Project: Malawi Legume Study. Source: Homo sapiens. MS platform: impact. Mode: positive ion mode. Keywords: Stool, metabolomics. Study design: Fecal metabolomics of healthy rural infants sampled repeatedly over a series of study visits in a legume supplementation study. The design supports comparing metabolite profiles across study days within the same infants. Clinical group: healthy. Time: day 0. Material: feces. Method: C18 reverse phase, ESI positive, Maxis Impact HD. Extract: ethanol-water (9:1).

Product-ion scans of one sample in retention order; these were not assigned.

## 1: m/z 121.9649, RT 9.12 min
**high, over 33%** 121.966
**mid, 8 to 33%** 80.928, 80.942

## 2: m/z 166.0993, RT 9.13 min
**high, over 33%** 124.087, 166.099
**mid, 8 to 33%** 125.073, 148.089
**low, up to 8%** 81.042, 82.064, 110.058, 121.105, 150.064

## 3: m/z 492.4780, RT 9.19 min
**high, over 33%** 158.964, 236.238, 264.271, 492.474
**mid, 8 to 33%** 90.975, 254.246, 265.277, 282.275, 326.897, 474.461

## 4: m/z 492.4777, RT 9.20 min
**high, over 33%** 158.962, 236.237, 264.266, 492.483
**mid, 8 to 33%** 90.977, 237.244, 252.273, 282.280, 462.478, 474.456

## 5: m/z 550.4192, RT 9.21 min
**high, over 33%** 298.348
**mid, 8 to 33%** 244.921, 265.156, 299.345, 331.250, 344.737, 353.061, 412.772, 505.691, 547.334

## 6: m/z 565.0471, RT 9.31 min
**high, over 33%** 90.976, 226.950, 282.279, 563.378, 565.051
**mid, 8 to 33%** 158.960, 264.268, 310.315, 544.496, 562.422

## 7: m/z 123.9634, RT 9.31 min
**high, over 33%** 83.060, 123.963
**mid, 8 to 33%** 84.045, 107.061, 112.868

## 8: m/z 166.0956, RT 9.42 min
**high, over 33%** 124.087, 166.097
**low, up to 8%** 81.045, 84.081, 123.093, 125.079

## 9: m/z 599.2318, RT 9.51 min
**high, over 33%** 146.910, 162.902, 184.891, 230.887, 232.922, 233.913, 263.239, 283.264, 321.238, 549.253

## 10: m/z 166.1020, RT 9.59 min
**high, over 33%** 124.088
**mid, 8 to 33%** 123.092, 125.076, 125.091
**low, up to 8%** 107.057, 109.042, 124.036, 149.079, 150.093

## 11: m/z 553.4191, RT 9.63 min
**high, over 33%** 550.631, 551.634
**mid, 8 to 33%** 553.426
**low, up to 8%** 298.346, 325.210

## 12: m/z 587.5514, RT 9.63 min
**high, over 33%** 587.553
**mid, 8 to 33%** 216.922, 226.939, 286.994, 494.915, 553.408
**low, up to 8%** 218.013, 233.026, 348.262, 528.322

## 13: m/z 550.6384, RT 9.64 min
**high, over 33%** 550.631
**mid, 8 to 33%** 298.352
**low, up to 8%** 203.126, 216.936, 273.182, 299.346, 325.215, 406.996, 460.352, 495.236

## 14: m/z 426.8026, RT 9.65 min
**high, over 33%** 90.976
**mid, 8 to 33%** 120.991, 158.966, 165.097, 183.062, 190.901, 226.951, 258.900, 425.219, 425.286

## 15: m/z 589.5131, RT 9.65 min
**high, over 33%** 587.550
**low, up to 8%** 90.970, 121.078, 184.130, 195.973, 226.947, 252.873, 448.076, 489.001, 587.453

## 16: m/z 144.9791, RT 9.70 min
**high, over 33%** 121.966
**mid, 8 to 33%** 131.963, 144.982
**low, up to 8%** 122.969

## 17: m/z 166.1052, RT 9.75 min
**high, over 33%** 124.087
**mid, 8 to 33%** 125.068
**low, up to 8%** 124.048, 125.086, 148.084

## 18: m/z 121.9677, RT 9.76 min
**high, over 33%** 121.966
**mid, 8 to 33%** 94.065

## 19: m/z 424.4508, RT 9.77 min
**high, over 33%** 424.450
**mid, 8 to 33%** 90.976, 422.228
**low, up to 8%** 166.122, 184.884, 203.052, 226.948, 354.981, 383.001, 408.381

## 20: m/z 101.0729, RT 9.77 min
**high, over 33%** 101.070
**low, up to 8%** 83.083, 89.002

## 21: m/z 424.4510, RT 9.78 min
**high, over 33%** 424.452
**mid, 8 to 33%** 90.976, 226.951
**low, up to 8%** 218.922, 237.121, 258.877, 295.154, 312.146, 350.147, 354.977

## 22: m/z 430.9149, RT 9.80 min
**high, over 33%** 226.952
**mid, 8 to 33%** 80.947, 90.977, 122.020, 158.963, 365.014, 428.310, 429.278, 429.310, 429.344

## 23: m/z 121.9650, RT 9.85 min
**high, over 33%** 121.966
**mid, 8 to 33%** 83.060
**low, up to 8%** 119.968

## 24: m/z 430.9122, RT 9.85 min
**high, over 33%** 90.977, 226.951
**mid, 8 to 33%** 158.966, 428.297, 428.329, 429.290, 429.331, 429.368
**low, up to 8%** 227.958, 399.278

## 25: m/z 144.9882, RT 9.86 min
**high, over 33%** 121.966
**mid, 8 to 33%** 131.963
**low, up to 8%** 123.965

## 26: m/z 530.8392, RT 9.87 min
**high, over 33%** 90.977, 226.952
**mid, 8 to 33%** 158.968, 190.903, 227.959
**low, up to 8%** 171.000, 294.942, 296.985, 362.923, 427.281

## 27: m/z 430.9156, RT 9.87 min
**high, over 33%** 226.952
**mid, 8 to 33%** 90.976, 158.965, 429.288
**low, up to 8%** 149.986, 152.964, 184.876, 227.939, 235.969, 258.003

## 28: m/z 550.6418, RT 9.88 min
**high, over 33%** 298.349
**mid, 8 to 33%** 90.977, 216.924, 226.950, 233.026, 256.963, 299.347, 307.254, 343.234, 487.011

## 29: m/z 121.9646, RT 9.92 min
**high, over 33%** 121.966
**low, up to 8%** 103.953

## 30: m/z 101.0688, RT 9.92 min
**high, over 33%** 101.071
**mid, 8 to 33%** 100.113
**low, up to 8%** 100.079

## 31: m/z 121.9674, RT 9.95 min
**high, over 33%** 121.965
**mid, 8 to 33%** 122.071, 122.095
**low, up to 8%** 121.894

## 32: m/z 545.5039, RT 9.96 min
**high, over 33%** 298.350, 545.503
**mid, 8 to 33%** 98.133, 270.993, 296.337, 316.041, 359.217, 479.967, 504.958, 543.333

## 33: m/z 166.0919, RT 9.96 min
**high, over 33%** 124.087
**mid, 8 to 33%** 122.139, 125.074, 148.083, 149.082
**low, up to 8%** 83.058, 108.062, 122.079, 124.050, 125.048

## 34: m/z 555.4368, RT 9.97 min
**high, over 33%** 552.630, 555.434
**mid, 8 to 33%** 216.917, 226.950, 274.185, 327.221, 551.645, 553.355, 553.846
**low, up to 8%** 299.193

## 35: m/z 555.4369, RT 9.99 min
**high, over 33%** 555.437
**mid, 8 to 33%** 273.183, 299.197, 327.228, 552.640, 553.347
**low, up to 8%** 90.978, 294.945, 301.210, 553.635

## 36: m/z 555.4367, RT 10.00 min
**high, over 33%** 555.439
**mid, 8 to 33%** 299.200, 301.213, 327.226, 552.634
**low, up to 8%** 273.180, 274.190, 328.235, 553.316, 553.866

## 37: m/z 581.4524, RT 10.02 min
**high, over 33%** 299.195, 327.227, 581.453
**mid, 8 to 33%** 300.199, 328.226
**low, up to 8%** 299.160, 381.226, 409.003, 578.629, 579.353

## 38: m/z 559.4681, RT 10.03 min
**high, over 33%** 559.467
**mid, 8 to 33%** 90.977, 263.251, 273.188, 327.234, 457.267, 557.422, 557.496
**low, up to 8%** 328.230, 556.446

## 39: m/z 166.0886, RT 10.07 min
**high, over 33%** 124.086
**mid, 8 to 33%** 125.072
**low, up to 8%** 83.062, 149.107

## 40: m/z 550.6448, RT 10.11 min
**high, over 33%** 296.331, 298.349
**mid, 8 to 33%** 216.927, 250.251, 254.039, 265.270, 299.344, 310.995, 500.982, 534.526

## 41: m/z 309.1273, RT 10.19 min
**high, over 33%** 81.029, 108.049, 165.051, 172.976, 181.096, 195.975, 251.126, 268.312, 307.155, 307.249

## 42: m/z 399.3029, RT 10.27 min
**high, over 33%** 399.306
**mid, 8 to 33%** 90.977, 140.974, 190.908, 205.044, 230.877, 268.997, 353.230, 363.226, 397.295

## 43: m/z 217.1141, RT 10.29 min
**high, over 33%** 80.948, 90.976, 161.103
**mid, 8 to 33%** 93.070

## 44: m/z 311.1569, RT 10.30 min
**high, over 33%** 309.133
**mid, 8 to 33%** 181.080, 195.975, 293.144, 309.237
**low, up to 8%** 149.092, 163.076, 175.033, 244.979, 265.973

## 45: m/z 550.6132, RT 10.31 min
**high, over 33%** 298.346
**mid, 8 to 33%** 90.978, 179.110, 265.255, 284.307, 296.332, 299.346, 302.091, 312.957, 548.479

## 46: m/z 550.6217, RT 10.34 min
**high, over 33%** 550.628
**mid, 8 to 33%** 298.345
**low, up to 8%** 85.102, 128.955, 226.952, 299.345, 337.195, 476.254, 533.077, 548.481

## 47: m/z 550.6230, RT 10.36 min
**high, over 33%** 550.630
**mid, 8 to 33%** 298.348
**low, up to 8%** 146.942, 163.096, 203.134, 245.079, 277.249, 299.356, 536.544, 549.008

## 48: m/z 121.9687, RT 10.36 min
**high, over 33%** 121.966
**mid, 8 to 33%** 96.012
